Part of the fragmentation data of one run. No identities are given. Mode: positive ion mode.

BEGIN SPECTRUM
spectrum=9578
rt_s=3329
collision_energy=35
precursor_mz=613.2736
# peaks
563.3704 <210>  580.6942 <123>  581.3364 <999>  595.3430 <105>
END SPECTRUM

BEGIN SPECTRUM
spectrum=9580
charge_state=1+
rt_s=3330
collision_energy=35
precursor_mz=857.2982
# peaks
323.7656 <147>  358.8234 <152>  459.3712 <196>  484.4482 <180>  485.2204 <230>
519.1360 <332>  547.1614 <302>  621.2983 <146>  636.4694 <188>  639.3649 <306>
645.2330 <182>  647.2205 <197>  677.7395 <220>  685.4515 <191>  691.2818 <191>
703.5364 <165>  724.4168 <185>  767.2060 <233>  781.5814 <191>  791.6980 <251>
809.6313 <275>  811.5999 <256>  821.2061 <227>  825.9041 <149>  827.3524 <322>
830.7047 <399>  838.3347 <859>  839.4267 <999>
END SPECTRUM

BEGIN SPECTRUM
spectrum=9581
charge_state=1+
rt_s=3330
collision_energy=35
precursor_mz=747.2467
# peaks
271.1005 <999>  433.1239 <485>  585.3505 <92>  598.4493 <50>  710.3951 <62>
728.2680 <104>  729.2523 <72>
END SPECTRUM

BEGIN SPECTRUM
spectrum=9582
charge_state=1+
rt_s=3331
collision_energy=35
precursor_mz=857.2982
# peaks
272.2279 <445>  322.7225 <242>  325.1638 <350>  337.1866 <515>  339.3375 <236>
355.0485 <332>  437.3797 <240>  485.2999 <413>  519.0545 <380>  520.0952 <300>
647.4572 <431>  695.5594 <331>  698.3854 <249>  725.7311 <301>  727.4929 <223>
728.5051 <208>  733.6580 <364>  763.7122 <378>  767.4321 <188>  783.5460 <214>
785.6024 <211>  791.6319 <220>  797.1124 <434>  798.3825 <462>  809.2895 <333>
821.2713 <286>  839.4165 <999>  840.1730 <227>
END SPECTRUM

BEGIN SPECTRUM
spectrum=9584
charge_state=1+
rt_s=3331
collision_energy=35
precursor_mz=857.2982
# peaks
266.2349 <368>  271.1109 <846>  337.2490 <466>  338.3971 <331>  355.1915 <430>
432.9806 <320>  457.2930 <494>  467.1561 <687>  484.7919 <409>  519.4113 <333>
520.2968 <328>  536.5414 <339>  549.3214 <564>  561.2758 <999>  581.5081 <304>
668.0364 <475>  719.0146 <330>  722.3671 <458>  723.2744 <408>  728.3942 <617>
729.2859 <619>  781.7317 <380>  783.4589 <671>  813.5460 <418>  815.6479 <744>
838.0081 <334>  840.6143 <846>  841.4156 <848>
END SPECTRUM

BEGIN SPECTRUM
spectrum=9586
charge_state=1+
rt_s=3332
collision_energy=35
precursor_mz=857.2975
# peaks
271.2649 <181>  297.1072 <129>  433.2429 <155>  485.4774 <228>  491.5977 <141>
519.4576 <130>  549.3564 <104>  598.6347 <129>  609.5770 <150>  651.5652 <150>
665.1759 <161>  676.1585 <123>  677.2343 <326>  718.8730 <135>  725.3066 <289>
739.2195 <118>  773.2993 <141>  780.3367 <164>  790.5447 <136>  808.6369 <187>
809.5289 <116>  813.0447 <111>  813.7211 <100>  827.2321 <103>  833.9990 <198>
835.6212 <199>  838.5078 <999>  839.5611 <539>
END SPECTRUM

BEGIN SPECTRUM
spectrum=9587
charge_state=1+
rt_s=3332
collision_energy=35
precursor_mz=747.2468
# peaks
271.0585 <999>  433.1987 <574>  585.3027 <145>  598.2231 <42>  710.4107 <37>
728.3145 <95>  729.4708 <72>
END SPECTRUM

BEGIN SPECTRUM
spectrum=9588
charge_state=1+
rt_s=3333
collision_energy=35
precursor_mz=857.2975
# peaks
270.9288 <209>  337.2357 <604>  349.1777 <228>  355.3275 <152>  384.3478 <154>
402.2377 <183>  430.1213 <152>  478.3519 <296>  519.1956 <330>  520.2038 <453>
565.3745 <217>  617.5432 <208>  663.0931 <197>  677.5109 <200>  695.5363 <295>
703.1637 <191>  713.6516 <154>  725.2245 <172>  767.1651 <338>  783.1876 <186>
797.2953 <207>  809.3791 <496>  821.2720 <446>  824.9973 <154>  827.3506 <420>
836.1402 <304>  839.3648 <999>  840.4434 <242>
END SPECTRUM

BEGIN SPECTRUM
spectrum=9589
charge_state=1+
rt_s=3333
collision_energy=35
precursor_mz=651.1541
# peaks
271.1197 <999>  433.1183 <58>  475.3110 <33>  519.1844 <738>  565.2183 <52>
END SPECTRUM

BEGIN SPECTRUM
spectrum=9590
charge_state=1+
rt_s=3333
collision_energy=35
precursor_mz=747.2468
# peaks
271.1150 <999>  272.0978 <222>  433.1455 <522>  434.2585 <167>  585.3410 <113>
586.3981 <38>  729.4440 <96>
END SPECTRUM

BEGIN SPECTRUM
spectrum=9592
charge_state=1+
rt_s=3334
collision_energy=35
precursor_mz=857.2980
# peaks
271.1627 <160>  317.3174 <218>  325.2795 <261>  337.0919 <226>  366.3862 <180>
392.3766 <168>  396.8248 <201>  519.1340 <393>  589.2737 <198>  608.4245 <182>
663.5688 <174>  675.2921 <247>  697.4117 <204>  708.5545 <247>  725.5175 <550>
726.8410 <255>  727.5417 <226>  745.3921 <269>  757.6540 <247>  796.3739 <214>
807.9069 <414>  809.5277 <225>  811.8198 <231>  813.4908 <180>  821.4849 <267>
838.2313 <416>  839.3032 <999>  845.5676 <148>
END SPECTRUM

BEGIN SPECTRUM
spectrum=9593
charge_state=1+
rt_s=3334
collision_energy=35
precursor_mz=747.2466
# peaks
271.0862 <999>  433.1810 <530>  585.2314 <100>  728.4509 <63>  729.4273 <39>
END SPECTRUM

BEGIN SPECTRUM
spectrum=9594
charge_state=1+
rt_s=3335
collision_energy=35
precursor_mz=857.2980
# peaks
271.0453 <217>  272.1195 <166>  323.2168 <164>  325.1643 <114>  337.2464 <357>
355.1290 <283>  462.9703 <106>  477.4118 <124>  485.4944 <162>  579.2490 <112>
594.4207 <121>  628.4597 <156>  637.3199 <115>  655.5994 <206>  669.7300 <102>
675.9794 <119>  725.3623 <181>  727.4366 <222>  728.2800 <112>  734.4952 <245>
751.3179 <296>  771.5279 <101>  810.9104 <299>  813.3160 <181>  826.7519 <148>
830.1617 <178>  839.5571 <999>  840.5062 <769>
END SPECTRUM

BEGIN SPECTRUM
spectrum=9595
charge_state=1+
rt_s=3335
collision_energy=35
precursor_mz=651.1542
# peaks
271.1164 <999>  433.1733 <68>  519.2811 <573>  565.2941 <47>
END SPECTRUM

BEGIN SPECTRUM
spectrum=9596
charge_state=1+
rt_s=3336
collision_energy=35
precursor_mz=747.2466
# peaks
271.1066 <999>  272.1856 <193>  433.1214 <525>  434.2626 <88>  585.3372 <92>
586.4284 <43>  599.3700 <30>  729.5230 <38>
END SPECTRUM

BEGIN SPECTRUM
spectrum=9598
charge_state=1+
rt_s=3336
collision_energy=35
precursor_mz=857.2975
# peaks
283.2375 <401>  325.2428 <319>  400.2628 <214>  459.1890 <178>  515.5431 <164>
519.3976 <318>  535.7809 <248>  566.5152 <219>  587.2448 <181>  634.3624 <214>
639.3459 <178>  675.3024 <233>  691.1704 <204>  703.4609 <228>  724.7745 <579>
725.5836 <309>  727.5223 <639>  775.2866 <173>  775.9404 <485>  788.7841 <244>
792.7105 <172>  812.1306 <312>  820.0273 <283>  821.3942 <341>  827.4464 <302>
829.7718 <185>  838.3586 <231>  839.5078 <999>
END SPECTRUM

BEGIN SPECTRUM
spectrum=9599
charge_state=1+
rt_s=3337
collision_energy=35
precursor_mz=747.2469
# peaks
271.1607 <999>  433.1663 <448>  585.4147 <104>  598.4669 <36>  728.3613 <76>
729.4418 <60>
END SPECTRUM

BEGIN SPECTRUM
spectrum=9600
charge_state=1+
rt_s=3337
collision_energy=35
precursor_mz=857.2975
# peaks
271.2003 <167>  283.1734 <179>  337.3388 <236>  365.4123 <131>  434.2927 <100>
453.4448 <144>  477.4444 <273>  485.4973 <168>  519.2891 <142>  528.3270 <91>
559.6426 <137>  565.3915 <182>  619.4467 <125>  709.4414 <99>  710.3759 <98>
719.3389 <100>  725.0621 <159>  726.5859 <97>  728.4058 <108>  800.5443 <95>
804.4211 <108>  809.1876 <232>  814.4576 <97>  821.3880 <256>  824.8306 <215>
839.4153 <999>  840.4171 <253>  842.9075 <110>
END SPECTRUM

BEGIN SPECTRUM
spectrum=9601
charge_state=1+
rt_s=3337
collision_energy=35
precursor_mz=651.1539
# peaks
271.0639 <999>  433.1426 <45>  519.2916 <643>  565.1772 <42>
END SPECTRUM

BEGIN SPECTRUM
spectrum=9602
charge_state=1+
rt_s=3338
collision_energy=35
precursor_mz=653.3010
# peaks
271.0993 <999>  272.1363 <516>  273.2234 <186>  383.8012 <52>  405.4213 <46>
435.4638 <38>  447.4547 <66>  476.4933 <58>  489.1541 <57>  490.5335 <93>
506.7277 <31>  519.1957 <207>  520.1962 <636>  521.2343 <299>  523.1373 <58>
533.1413 <33>  549.5477 <90>  566.2925 <61>  567.3227 <44>  588.6750 <41>
591.2452 <35>  609.3615 <57>  621.0931 <37>  625.3951 <52>  629.1944 <56>
634.3492 <216>  635.3457 <638>
END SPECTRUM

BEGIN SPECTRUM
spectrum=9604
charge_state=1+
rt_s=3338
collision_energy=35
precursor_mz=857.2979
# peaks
283.2263 <150>  433.3071 <126>  477.1663 <163>  485.3874 <150>  519.3466 <367>
537.2809 <142>  564.0684 <119>  598.3444 <116>  635.2757 <101>  645.4993 <93>
657.6105 <158>  663.2877 <242>  666.3277 <125>  699.4749 <132>  709.5759 <202>
711.3494 <93>  725.3942 <725>  726.9670 <140>  740.6077 <91>  765.2485 <197>
771.3194 <169>  781.7413 <122>  782.5232 <144>  809.3036 <197>  821.6938 <131>
838.4702 <127>  839.5197 <999>  841.3003 <181>
END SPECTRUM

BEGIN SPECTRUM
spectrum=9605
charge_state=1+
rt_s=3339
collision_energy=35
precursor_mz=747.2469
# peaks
271.0902 <999>  432.6794 <54>  433.2960 <436>  585.3319 <105>  598.3717 <35>
616.2851 <36>  728.3575 <71>  729.4905 <74>
END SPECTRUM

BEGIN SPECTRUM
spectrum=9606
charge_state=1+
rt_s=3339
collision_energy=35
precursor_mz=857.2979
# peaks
271.2687 <170>  323.2473 <368>  337.2374 <459>  449.4665 <166>  477.1802 <596>
478.4521 <164>  484.2323 <270>  485.3290 <239>  519.0999 <322>  540.2363 <156>
553.5536 <246>  629.2567 <152>  675.6130 <178>  705.0703 <279>  710.1294 <215>
725.3688 <954>  726.4003 <174>  727.8802 <201>  728.6749 <326>  770.9771 <150>
792.7247 <196>  797.1374 <213>  814.6732 <214>  826.8165 <190>  827.5995 <186>
839.3146 <347>  840.3212 <999>  845.9732 <284>
END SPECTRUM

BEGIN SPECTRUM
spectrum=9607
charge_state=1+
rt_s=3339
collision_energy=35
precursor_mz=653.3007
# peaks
271.1291 <840>  272.1635 <999>  273.1621 <154>  447.5119 <66>  455.9935 <54>
471.2805 <44>  485.2886 <48>  490.5367 <62>  504.6047 <86>  519.1546 <205>
520.2900 <749>  521.2781 <265>  523.4772 <50>  533.3256 <47>  554.1978 <44>
561.8152 <43>  566.6165 <61>  567.2595 <68>  579.5213 <48>  593.3389 <68>
609.8153 <95>  614.4752 <43>  620.6111 <47>  626.4324 <46>  634.3326 <150>
635.4069 <785>  637.0032 <45>  643.2941 <57>
END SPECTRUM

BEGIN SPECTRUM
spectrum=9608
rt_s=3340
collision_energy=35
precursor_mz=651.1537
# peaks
271.0878 <999>  433.1344 <56>  475.1930 <33>  519.2795 <579>  565.2106 <50>
END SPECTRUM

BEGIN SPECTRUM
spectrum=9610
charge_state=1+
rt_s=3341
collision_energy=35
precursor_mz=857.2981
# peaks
283.1981 <999>  419.2130 <188>  439.3383 <228>  473.5671 <191>  477.2268 <998>
485.4747 <189>  487.0154 <208>  515.4267 <172>  519.3803 <785>  654.8183 <212>
666.4478 <324>  688.5467 <183>  709.3073 <478>  715.9120 <170>  725.0867 <847>
763.6953 <199>  767.4843 <399>  771.4919 <230>  790.5654 <186>  791.4681 <213>
809.5338 <248>  813.2167 <229>  821.6218 <333>  825.5660 <739>  827.8701 <187>
834.6536 <338>  838.3279 <536>  839.2893 <875>
END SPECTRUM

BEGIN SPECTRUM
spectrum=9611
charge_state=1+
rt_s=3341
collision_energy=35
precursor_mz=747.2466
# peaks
271.0896 <999>  418.4335 <41>  433.1552 <513>  585.3821 <94>  598.5771 <44>
616.4736 <71>  617.3666 <42>  728.3854 <154>  729.4255 <102>
END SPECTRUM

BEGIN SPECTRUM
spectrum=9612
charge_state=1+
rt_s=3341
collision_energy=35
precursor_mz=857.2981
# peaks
271.2050 <264>  283.1733 <409>  325.1581 <138>  327.1198 <130>  337.0821 <366>
477.3146 <790>  478.2789 <303>  485.3170 <144>  497.4091 <125>  519.4117 <123>
576.3882 <307>  621.2903 <163>  681.8223 <327>  701.3607 <117>  725.2897 <999>
726.2973 <377>  728.6006 <207>  745.0762 <121>  773.3409 <125>  779.1046 <119>
813.4107 <439>  814.1833 <146>  826.4007 <135>  827.4647 <464>  828.7233 <155>
834.5753 <261>  839.5298 <715>  840.4128 <172>
END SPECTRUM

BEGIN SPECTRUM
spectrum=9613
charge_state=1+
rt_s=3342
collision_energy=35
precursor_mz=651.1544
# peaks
271.1035 <999>  403.2930 <42>  433.2806 <59>  519.2542 <653>  565.2248 <46>
END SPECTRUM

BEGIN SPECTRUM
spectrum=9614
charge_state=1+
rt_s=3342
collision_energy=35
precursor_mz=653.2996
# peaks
203.0064 <34>  271.1502 <999>  272.1422 <961>  273.1954 <251>  299.3304 <35>
313.2704 <49>  404.2767 <77>  434.1589 <71>  447.4730 <36>  476.4711 <51>
489.3505 <38>  490.5449 <37>  519.2137 <174>  520.1765 <705>  521.2465 <499>
546.7198 <55>  566.0104 <165>  567.0909 <71>  569.8984 <33>  590.6636 <31>
609.5029 <49>  634.3897 <161>  635.3224 <743>
END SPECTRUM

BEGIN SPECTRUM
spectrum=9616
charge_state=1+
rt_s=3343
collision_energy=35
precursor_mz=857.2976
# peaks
272.0221 <122>  283.1422 <315>  368.1740 <159>  423.2299 <105>  477.2955 <999>
515.0107 <104>  519.1390 <496>  555.1614 <159>  574.4681 <114>  607.7742 <144>
613.6938 <108>  695.5633 <594>  701.4221 <101>  709.7775 <111>  723.6796 <96>
725.4500 <906>  753.8873 <156>  759.1752 <112>  790.2086 <247>  795.1370 <124>
803.6290 <169>  805.3988 <256>  813.4069 <335>  821.5735 <225>  827.2445 <240>
838.3488 <477>  839.4575 <906>  847.5607 <336>
END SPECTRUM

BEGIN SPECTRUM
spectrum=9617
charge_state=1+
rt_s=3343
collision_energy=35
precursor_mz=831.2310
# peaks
271.1299 <999>  313.1390 <31>  433.1568 <73>  501.2971 <45>  519.2031 <858>
547.2042 <56>  565.3419 <93>  583.3190 <156>  745.1824 <50>  795.3672 <58>
813.3820 <242>
END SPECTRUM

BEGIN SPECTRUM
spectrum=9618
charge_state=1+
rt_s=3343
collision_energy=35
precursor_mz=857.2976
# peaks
283.1108 <331>  287.0311 <139>  354.9417 <124>  475.1595 <132>  477.3437 <665>
478.0385 <168>  485.2570 <165>  517.2897 <126>  519.2664 <149>  591.5217 <141>
619.5848 <121>  624.3978 <162>  640.2678 <143>  675.5991 <164>  707.2234 <135>
725.3314 <999>  726.7033 <145>  727.5596 <131>  728.4368 <137>  755.0880 <200>
793.3030 <133>  809.9504 <132>  816.4232 <427>  817.1603 <170>  821.5580 <182>
839.3390 <769>  840.2725 <392>  841.6996 <141>
END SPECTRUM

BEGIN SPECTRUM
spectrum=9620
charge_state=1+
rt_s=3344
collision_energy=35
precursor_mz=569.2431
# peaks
180.8655 <40>  389.3445 <86>  403.2131 <115>  420.4890 <132>  421.3926 <999>
439.3025 <137>  493.3913 <127>  551.4216 <102>
END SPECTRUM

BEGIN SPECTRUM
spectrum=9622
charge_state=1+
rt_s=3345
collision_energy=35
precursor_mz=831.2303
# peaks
271.0885 <999>  313.1260 <34>  433.1867 <59>  519.2415 <854>  547.2065 <45>
565.2590 <79>  583.3044 <154>  745.2469 <59>  795.1452 <57>  812.5920 <30>
813.3804 <193>
END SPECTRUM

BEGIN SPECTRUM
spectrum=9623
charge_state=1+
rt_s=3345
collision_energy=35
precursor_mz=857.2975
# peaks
283.2209 <516>  327.2401 <174>  407.0966 <172>  477.2880 <861>  495.3641 <228>
561.2363 <354>  575.6310 <166>  581.3929 <233>  590.5159 <531>  623.5300 <146>
657.0917 <215>  677.3105 <277>  689.2913 <153>  708.4531 <150>  725.3471 <999>
727.4294 <397>  754.0789 <241>  764.9982 <221>  772.0942 <246>  786.4003 <155>
797.3818 <153>  798.0046 <201>  805.8190 <144>  813.9465 <256>  831.5151 <300>
838.3101 <562>  839.2908 <812>  848.4824 <259>
END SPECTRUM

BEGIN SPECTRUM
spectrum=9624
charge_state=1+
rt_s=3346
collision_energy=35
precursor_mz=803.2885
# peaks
259.2383 <99>  347.2505 <35>  381.1910 <35>  491.3958 <58>  493.2912 <43>
509.2783 <55>  551.3309 <54>  568.5705 <42>  569.4617 <118>  578.3497 <72>
579.4349 <230>  585.4487 <38>  596.5713 <107>  597.3365 <286>  637.4583 <98>
654.4855 <387>  655.4327 <999>  671.1945 <45>  672.3813 <363>  673.3931 <756>
709.5886 <60>  726.3259 <71>  727.4157 <108>  758.3474 <54>  767.4268 <130>
784.4863 <511>  785.4927 <881>
END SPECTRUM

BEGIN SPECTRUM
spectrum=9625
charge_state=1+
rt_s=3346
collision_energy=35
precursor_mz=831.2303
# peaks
271.1227 <999>  272.1594 <97>  313.2679 <38>  433.1884 <61>  519.2081 <875>
520.1990 <145>  547.3065 <43>  565.3531 <63>  583.2982 <106>  745.2898 <36>
795.3973 <39>  813.3236 <199>  814.3648 <57>
END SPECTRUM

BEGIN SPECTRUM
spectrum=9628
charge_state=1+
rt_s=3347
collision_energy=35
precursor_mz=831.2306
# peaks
271.1106 <999>  313.2573 <63>  433.2057 <57>  501.2752 <35>  519.2339 <888>
525.3102 <32>  547.2881 <67>  565.3859 <87>  583.3535 <114>  745.3179 <40>
795.3602 <52>  812.8050 <40>  813.4376 <221>
END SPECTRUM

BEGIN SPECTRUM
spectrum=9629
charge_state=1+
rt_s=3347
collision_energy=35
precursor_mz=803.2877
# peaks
259.1282 <86>  347.2570 <40>  455.3091 <39>  491.3331 <61>  493.3349 <46>
509.2655 <52>  527.3912 <37>  551.3616 <57>  568.3481 <31>  569.4439 <93>
578.2662 <58>  579.3576 <282>  585.5256 <33>  596.2982 <107>  597.3618 <194>
637.4625 <63>  654.4208 <266>  655.3895 <953>  671.4272 <38>  672.3832 <334>
673.4398 <792>  709.4162 <50>  726.2938 <51>  727.3732 <123>  766.4728 <39>
767.4235 <132>  784.3945 <365>  785.4235 <999>
END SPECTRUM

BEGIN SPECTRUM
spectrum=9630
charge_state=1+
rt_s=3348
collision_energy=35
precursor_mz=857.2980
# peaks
283.0055 <219>  433.1390 <140>  477.5074 <116>  485.3989 <93>  501.4764 <72>
523.1692 <174>  548.6479 <120>  563.2641 <80>  577.5500 <69>  581.4084 <70>
592.0547 <73>  598.2397 <96>  617.5393 <82>  693.3058 <71>  725.2736 <491>
726.4152 <83>  727.5576 <97>  733.3932 <114>  792.6968 <96>  803.6948 <138>
808.4593 <121>  812.2234 <118>  813.4399 <133>  821.3520 <104>  829.1718 <94>
832.7424 <145>  838.6310 <211>  839.4206 <999>
END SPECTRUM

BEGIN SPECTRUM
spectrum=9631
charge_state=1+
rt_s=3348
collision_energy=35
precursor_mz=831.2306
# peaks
271.0901 <999>  272.1226 <67>  433.1601 <58>  475.1797 <30>  519.2087 <789>
520.1998 <103>  547.3406 <43>  565.2787 <72>  583.2662 <100>  745.3163 <44>
795.3646 <34>  813.2846 <199>  814.3091 <46>
END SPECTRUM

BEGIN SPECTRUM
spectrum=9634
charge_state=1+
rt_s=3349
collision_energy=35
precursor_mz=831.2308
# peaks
271.0542 <999>  313.2166 <47>  433.1823 <60>  519.2039 <910>  547.2724 <70>
565.3375 <81>  583.2589 <107>  745.2339 <37>  795.4468 <57>  813.2589 <301>
END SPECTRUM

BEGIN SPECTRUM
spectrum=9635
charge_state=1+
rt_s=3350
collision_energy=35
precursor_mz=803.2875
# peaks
259.2772 <106>  347.2364 <46>  491.4673 <40>  509.3690 <38>  551.3547 <59>
568.4511 <37>  569.4047 <92>  578.4100 <62>  579.4012 <234>  585.5044 <32>
596.2928 <75>  597.3696 <216>  636.2311 <32>  637.3677 <123>  654.4189 <279>
655.3668 <999>  671.7859 <65>  672.5712 <268>  673.4234 <628>  709.3843 <46>
726.3539 <51>  727.3612 <96>  766.4911 <55>  767.4286 <108>  784.4417 <484>
785.4105 <861>
END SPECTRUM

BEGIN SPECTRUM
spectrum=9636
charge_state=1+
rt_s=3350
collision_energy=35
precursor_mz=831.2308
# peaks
271.1298 <999>  272.1844 <85>  433.1335 <77>  501.1667 <35>  519.2139 <911>
520.3187 <112>  547.2787 <50>  565.2250 <87>  583.3336 <125>  745.2155 <50>
777.2364 <30>  795.3181 <50>  813.2767 <203>  814.3562 <73>
END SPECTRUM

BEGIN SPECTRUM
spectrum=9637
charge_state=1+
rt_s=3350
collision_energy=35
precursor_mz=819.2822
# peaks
381.2523 <53>  519.4030 <40>  525.3396 <44>  543.4714 <59>  548.8500 <30>
558.9571 <41>  561.2604 <35>  567.2737 <56>  577.4887 <36>  585.3436 <35>
594.5621 <66>  595.3450 <220>  613.2764 <271>  652.2829 <31>  653.4425 <187>
670.5332 <290>  671.4310 <743>  688.3275 <188>  689.3239 <999>  690.4714 <31>
707.2890 <51>  725.4391 <31>  743.4012 <87>  765.4258 <32>  782.7831 <45>
783.5900 <81>  800.5782 <474>  801.4122 <969>
END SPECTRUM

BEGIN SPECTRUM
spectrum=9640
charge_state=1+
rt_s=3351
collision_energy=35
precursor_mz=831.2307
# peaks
271.1095 <999>  313.2758 <35>  433.2337 <62>  519.2208 <801>  547.2519 <45>
565.3485 <90>  583.2692 <108>  795.5095 <33>  813.3513 <233>
END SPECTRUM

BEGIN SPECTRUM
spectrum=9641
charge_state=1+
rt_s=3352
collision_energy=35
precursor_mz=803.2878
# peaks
259.2657 <86>  347.2235 <39>  491.2018 <53>  493.3887 <58>  509.4175 <35>
551.4106 <70>  569.3987 <97>  578.5083 <74>  579.4527 <200>  585.3826 <36>
596.2633 <66>  597.2902 <218>  637.4277 <74>  654.3799 <254>  655.4421 <999>
672.3900 <250>  673.3764 <647>  681.2574 <35>  709.4399 <45>  726.3680 <41>
727.3672 <90>  766.5898 <58>  767.5272 <114>  784.5891 <483>  785.4265 <774>
END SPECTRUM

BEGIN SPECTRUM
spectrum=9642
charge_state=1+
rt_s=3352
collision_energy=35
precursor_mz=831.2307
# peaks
271.1216 <999>  272.1489 <90>  313.1785 <36>  433.2000 <59>  519.2321 <862>
520.2000 <146>  547.2947 <50>  565.2786 <65>  583.2639 <115>  745.1761 <37>
795.4163 <43>  813.3147 <187>  814.4451 <50>
END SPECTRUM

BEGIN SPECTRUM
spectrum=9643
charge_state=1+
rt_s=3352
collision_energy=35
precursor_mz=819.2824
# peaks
381.2380 <76>  437.3517 <39>  455.3218 <38>  485.3436 <32>  509.4929 <36>
525.3777 <33>  543.1998 <49>  567.3748 <62>  577.2944 <61>  585.3945 <34>
594.8299 <72>  595.4709 <187>  612.4990 <52>  613.4301 <182>  652.6158 <53>
653.3247 <163>  670.5744 <249>  671.3602 <711>  688.3788 <264>  689.3560 <999>
690.4675 <38>  725.3328 <53>  742.4384 <44>  743.5062 <116>  782.3139 <49>
783.1425 <71>  800.5721 <350>  801.4831 <764>
END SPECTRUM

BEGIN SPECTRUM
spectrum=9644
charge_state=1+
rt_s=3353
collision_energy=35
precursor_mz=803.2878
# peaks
259.2917 <66>  347.3047 <33>  381.2382 <32>  491.4077 <33>  493.3630 <34>
509.3831 <32>  551.3196 <57>  569.2845 <83>  579.2898 <175>  580.3578 <41>
585.3272 <37>  597.2818 <159>  598.3156 <37>  637.3607 <86>  655.3829 <925>
656.4517 <165>  673.3825 <656>  674.3796 <124>  709.3919 <50>  727.3799 <105>
767.4112 <128>  785.3904 <999>  786.3957 <188>
END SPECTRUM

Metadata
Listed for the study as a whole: Petroselinum crispum, blank sample
MS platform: LTQ-FT (Thermo Fisher Scientific)
Sample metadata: treatment: cultivation shelf grown, 15N labeled; organism: Petroselinum crispum; tissue: root; cultivar: Paramount
Dataset: LC-MS analysis of parsley
